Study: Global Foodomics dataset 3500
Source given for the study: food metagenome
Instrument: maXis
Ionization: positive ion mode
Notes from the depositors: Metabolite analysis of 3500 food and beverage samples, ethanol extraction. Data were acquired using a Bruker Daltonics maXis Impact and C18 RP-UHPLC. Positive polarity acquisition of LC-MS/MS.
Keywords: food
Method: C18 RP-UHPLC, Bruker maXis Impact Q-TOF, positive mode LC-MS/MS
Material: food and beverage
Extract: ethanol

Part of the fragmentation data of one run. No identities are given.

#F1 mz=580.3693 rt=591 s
m/z	Relative intensity %
117.0928	2
187.0991	2
188.0997	1
192.1057	2
203.0544	1
221.1269	3
245.1353	2
250.1463	1
303.1795	2
308.1883	1
343.1771	1
401.2178	2
459.2489	1
517.2917	2
575.3400	3
580.3693	100

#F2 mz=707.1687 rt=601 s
m/z	Relative intensity %
149.0479	2
190.9018	2
203.0488	2
223.0617	5
224.0636	2
225.0473	5
226.0491	2
281.0479	3
285.0076	3
287.0084	3
299.0561	5
300.0597	4
301.0612	6
355.0709	10
356.0712	9
357.0664	14
358.0720	3
359.0268	3
361.0283	4
365.1020	7
371.1003	4
373.0952	3
430.0845	2
431.0931	3
707.1682	100

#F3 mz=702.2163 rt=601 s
m/z	Relative intensity %
73.0476	5
149.0428	9
167.0560	9
223.0634	44
224.0625	10
225.0412	12
266.9980	8
281.0507	16
285.0087	29
297.0800	9
299.0622	41
300.0636	16
341.0118	11
342.0190	13
355.0687	100
356.0711	40
357.0676	18
359.0245	35
360.0319	8
361.0182	6
365.1049	27
371.1007	29
372.0980	10
373.0829	5
429.0888	24
430.0825	8
431.0880	8
446.1243	6

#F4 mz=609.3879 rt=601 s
m/z	Relative intensity %
250.1485	2
279.1639	2
580.3766	2
609.3901	100

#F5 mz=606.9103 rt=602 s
m/z	Relative intensity %
117.0906	49
187.0975	57
203.0525	51
221.1302	52
250.1476	100
303.1819	64
365.1093	96
575.3472	63
580.3667	68

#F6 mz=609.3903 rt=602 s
m/z	Relative intensity %
117.0890	1
175.1289	2
192.1052	1
203.0505	1
221.1268	4
250.1473	2
284.8155	1
365.1071	2
401.2264	1
517.2913	2
575.3419	1
580.8607	1
609.3885	100

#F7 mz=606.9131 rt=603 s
m/z	Relative intensity %
99.0796	32
187.0951	86
203.0527	48
221.1239	77
245.1405	40
285.1318	30
365.1040	100
459.2581	38
517.2995	46
575.3481	56

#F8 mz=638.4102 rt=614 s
m/z	Relative intensity %
187.1028	2
203.0532	5
575.3327	2
638.4100	100

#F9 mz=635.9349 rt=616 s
m/z	Relative intensity %
192.1044	53
203.0517	100
221.1257	39
279.1750	62
284.8099	54
308.1791	54
365.1064	90
517.2964	64
609.3622	42

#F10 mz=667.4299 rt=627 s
m/z	Relative intensity %
284.8130	5
667.4304	100

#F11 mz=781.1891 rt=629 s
m/z	Relative intensity %
149.0477	4
167.0566	6
184.0709	4
223.0631	12
224.0637	4
225.0446	3
227.0383	3
281.0561	5
285.0100	8
286.0096	5
287.0069	5
299.0628	16
300.0634	5
301.0594	9
355.0691	26
356.0708	21
357.0684	18
358.0662	6
359.0292	5
360.0275	11
361.0284	9
371.0971	8
372.0983	5
373.1007	10
415.0325	3
430.0887	6
431.0878	7
781.1879	100

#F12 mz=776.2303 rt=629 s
m/z	Relative intensity %
73.0485	5
149.0450	7
167.0527	6
223.0634	43
224.0617	8
225.0420	13
281.0511	16
285.0098	19
297.0833	6
299.0612	53
300.0617	7
301.0543	6
341.0186	13
355.0704	100
356.0714	30
357.0689	22
359.0272	39
360.0310	13
361.0275	7
371.1026	39
372.1025	17
373.0819	5
415.0386	8
429.0889	29
430.0874	12
445.1182	10
773.6616	51
774.6632	27

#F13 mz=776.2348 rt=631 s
m/z	Relative intensity %
147.0665	5
149.0467	7
223.0651	18
225.0416	10
267.0001	5
281.0487	15
285.0067	16
286.0115	7
297.0865	5
299.0627	27
300.0643	10
301.0589	6
341.0182	16
355.0702	66
356.0728	28
357.0663	9
359.0289	25
360.0284	7
371.1039	19
372.1026	12
373.0621	5
429.0923	12
430.0926	7
495.4467	11
523.4683	10
545.4553	6
773.6635	100
774.6663	40

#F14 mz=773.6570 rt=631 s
m/z	Relative intensity %
184.0701	5
223.0641	9
267.0066	4
281.0525	6
285.0084	6
299.0609	5
355.0712	29
359.0312	9
365.1042	6
371.1126	8
429.0856	7
467.4124	10
489.3982	4
517.4150	5
551.5046	7
573.4921	5
773.6635	100

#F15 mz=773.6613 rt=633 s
m/z	Relative intensity %
365.1056	7
467.4178	9
468.4113	5
495.4437	8
523.4755	7
545.4553	8
546.4531	5
573.4794	6
773.6652	100

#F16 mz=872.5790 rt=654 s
m/z	Relative intensity %
365.0967	7
366.1057	4
591.3663	3
649.4234	6
872.5770	100

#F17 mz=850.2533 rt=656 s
m/z	Relative intensity %
149.0460	4
167.0557	5
223.0639	20
224.0651	5
225.0443	5
239.0943	5
266.9995	4
281.0508	12
285.0098	18
297.0821	13
299.0617	32
300.0623	8
341.0158	9
355.0697	100
356.0708	32
357.0674	18
359.0287	32
360.0279	9
361.0244	7
371.0983	31
372.1018	17
373.0886	8
429.0880	25
430.0872	9
431.0874	8
445.1201	10
446.1172	5

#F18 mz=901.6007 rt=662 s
m/z	Relative intensity %
87.0453	3
99.0810	2
157.1236	3
200.1193	2
417.2446	2
475.2904	4
533.3290	4
591.3717	4
649.4148	4
650.4289	2
707.4527	2
773.6677	2
774.6718	2
879.0978	2
897.7610	3
898.7527	6
899.6188	3
899.7579	3
901.5964	100

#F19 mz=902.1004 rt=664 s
m/z	Relative intensity %
87.0453	3
417.2543	3
591.3799	4
617.5079	3
649.4133	3
707.4548	4
766.5035	3
773.6700	4
898.7470	4
899.7147	3
899.7765	5
902.1000	100

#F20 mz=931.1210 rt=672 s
m/z	Relative intensity %
87.0439	3
99.0803	2
157.1261	2
258.1638	2
475.2815	2
533.3192	3
591.3791	3
649.4174	5
707.4689	3
765.5045	2
773.6652	2
823.5512	4
907.6125	2
928.1604	2
928.6385	3
929.1497	2
931.1196	100

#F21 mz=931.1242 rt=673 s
m/z	Relative intensity %
87.0448	4
99.0803	2
157.1244	2
200.1194	2
365.1101	2
417.2502	2
475.2912	2
533.3347	2
591.3726	3
649.4202	4
650.4138	2
707.4548	2
765.4912	4
799.6918	2
823.5435	2
908.1269	2
928.6445	3
931.1218	100

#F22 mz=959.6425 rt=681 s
m/z	Relative intensity %
200.1206	3
417.2416	4
533.3273	3
591.3777	3
649.3988	4
650.4075	3
765.5001	4
823.5483	5
881.5797	3
903.7346	6
904.7467	5
957.1661	5
957.6725	5
959.6404	100

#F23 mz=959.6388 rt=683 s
m/z	Relative intensity %
87.0455	2
99.0794	2
203.1284	2
365.1056	2
417.2464	3
475.2987	4
533.3243	2
591.3719	4
649.4130	3
650.4220	2
707.4509	3
765.5006	3
823.5358	3
881.5795	2
903.7404	5
904.7522	2
939.6368	2
957.1655	2
957.6757	2
959.6359	100

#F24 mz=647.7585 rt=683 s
m/z	Relative intensity %
394.2590	6
632.4306	8
647.7566	100

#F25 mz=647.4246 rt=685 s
m/z	Relative intensity %
87.0446	6
591.3850	6
632.0893	7
632.4281	7
644.5628	7
645.4818	6
647.4218	100

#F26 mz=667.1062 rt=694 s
m/z	Relative intensity %
365.1090	6
481.8159	4
510.5586	4
651.4443	5
651.7674	6
652.0997	4
667.1059	100

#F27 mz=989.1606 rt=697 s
m/z	Relative intensity %
87.0451	4
177.1175	3
475.2877	3
533.3253	3
534.3348	3
591.3743	2
649.4214	4
765.5012	5
825.6935	3
939.6564	2
987.1941	3
989.1627	100

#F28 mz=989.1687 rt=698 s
m/z	Relative intensity %
99.0832	4
475.2887	5
707.4563	5
765.4960	3
825.6946	4
881.5801	5
986.1424	3
987.1853	5
989.1642	100

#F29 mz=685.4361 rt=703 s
m/z	Relative intensity %
683.4458	3
685.4373	100

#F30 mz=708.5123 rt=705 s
m/z	Relative intensity %
439.2074	13
495.2687	46
496.2765	16
551.3296	100
552.3313	40
553.3411	8
607.3923	98
608.3954	45
609.4062	7
663.4550	92
664.4609	44
665.4648	11
686.4426	4
705.4597	8
706.4623	4

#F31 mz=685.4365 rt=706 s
m/z	Relative intensity %
685.4363	100

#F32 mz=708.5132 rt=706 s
m/z	Relative intensity %
439.2045	16
495.2669	62
496.2704	30
551.3295	99
552.3325	40
553.3339	8
607.3942	100
608.3935	44
609.3949	10
663.4539	86
664.4573	46
665.4550	9

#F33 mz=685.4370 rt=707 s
m/z	Relative intensity %
685.4371	100

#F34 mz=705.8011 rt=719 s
m/z	Relative intensity %
510.3259	6
551.3291	6
607.3862	6
663.4611	8
690.1252	9
690.4582	10
691.1394	13
705.7993	100

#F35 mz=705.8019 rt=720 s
m/z	Relative intensity %
394.2437	5
495.2669	6
510.3241	5
533.3249	5
607.3876	6
663.4560	5
690.1292	10
690.4585	12
691.1221	6
705.7998	100

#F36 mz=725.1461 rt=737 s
m/z	Relative intensity %
417.2443	4
685.4376	72
686.4390	25
687.4435	8
709.8059	7
710.1359	5
725.1453	100
